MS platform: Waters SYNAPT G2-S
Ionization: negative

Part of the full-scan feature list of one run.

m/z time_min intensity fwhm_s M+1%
955.439 6.89 6.0e3 13 60
793.425 6.91 8.6e3 3 -
214.144 6.91 8.1e3 3 13
316.119 6.92 1.4e4 8 15
343.173 7.02 4.0e4 3 -
277.142 7.07 1.8e4 4 16
319.173 7.07 1.3e4 3 -
266.138 7.14 5.7e4 4 12
941.496 7.17 3.0e4 5 48
393.187 7.17 6.1e3 6 21
363.014 7.24 1.6e4 9 18
514.277 7.26 1.7e4 9 27
911.486 7.26 1.6e4 3 45
347.019 7.31 3.0e4 7 14
267.064 7.31 6.9e3 7 17
407.275 7.32 8.9e3 5 -
345.188 7.35 7.8e3 5 -
371.204 7.39 2.5e5 3 16
439.190 7.40 6.5e3 3 -
283.059 7.40 5.1e3 4 17
363.177 7.40 5.1e3 17 25
379.009 7.49 3.9e4 10 15
251.127 7.49 2.5e4 8 14
299.053 7.49 1.3e4 10 19
365.030 7.57 4.5e4 7 16
285.075 7.57 1.6e4 8 18
385.219 7.80 5.7e4 3 19
346.166 7.82 6.6e3 9 24
363.014 7.86 1.6e4 7 18
335.056 7.87 3.0e4 8 14
330.135 7.90 1.2e4 9 18
265.142 7.92 5.5e3 7 13
564.322 8.22 7.2e3 4 -
476.271 8.32 2.5e4 4 23
564.322 8.34 7.5e4 4 25
504.302 8.34 1.9e4 4 24
344.150 8.35 4.3e4 13 16
295.224 8.39 7.1e3 4 27
540.323 8.47 5.7e3 3 25
540.323 8.60 5.8e4 4 23
480.303 8.60 1.8e4 4 24
566.338 8.72 1.1e4 3 31
526.344 8.77 1.9e4 5 25
466.324 8.77 9.6e3 4 -
347.183 9.12 4.9e3 8 24
568.354 9.22 6.1e3 3 -
361.199 9.40 6.5e3 11 21
327.124 9.42 1.1e4 5 26
353.139 9.47 1.5e4 4 26
379.154 9.58 1.1e5 4 26
333.168 9.58 3.3e4 4 18
351.215 9.58 5.6e3 4 25
301.155 9.87 6.3e3 30 17
355.155 9.95 4.8e4 4 26
381.170 10.00 4.7e4 4 26
281.246 10.00 1.0e4 4 -
317.173 10.50 1.6e4 10 21
836.568 10.51 1.1e4 33 51
383.185 10.65 1.4e4 5 29
265.146 10.85 5.1e4 8 12
331.188 10.85 6.9e3 10 22
309.171 11.15 1.3e4 9 15
353.196 11.38 6.9e3 8 24
421.222 11.58 1.1e4 8 26
293.177 11.59 2.9e4 9 15
311.165 11.81 8.8e3 21 -
337.201 11.98 5.4e3 10 23
325.181 12.47 8.9e3 24 21
199.995 13.31 9.8e4 4 18
321.040 13.31 8.5e4 4 13
422.976 13.31 3.8e4 4 13
337.035 13.31 2.6e4 4 -
438.951 13.31 2.1e4 4 17
353.029 13.31 1.9e4 4 -
207.992 13.31 1.8e4 4 -
400.995 13.31 1.8e4 4 14
200.994 13.31 1.3e4 3 16
204.979 13.31 1.3e4 5 -
173.996 13.31 1.1e4 4 11
205.977 13.31 9.7e3 3 -
213.974 13.31 9.3e3 3 17
320.033 13.31 8.1e3 5 -
438.972 13.31 7.7e3 4 -
218.995 13.31 7.0e3 4 -
215.990 13.31 7.0e3 3 -
160.017 13.31 6.9e3 3 15
454.965 13.31 6.5e3 3 -
165.999 13.31 6.4e3 3 21
454.945 13.31 5.9e3 3 16
348.998 13.31 5.1e3 5 15
199.005 13.31 5.1e3 3 -
306.917 13.33 6.3e3 4 -
112.985 13.34 5.0e3 4 -
174.955 13.39 1.2e4 9 4
304.910 13.39 7.0e3 5 -
199.995 13.53 5.6e3 8 19
152.894 13.76 5.3e3 20 -
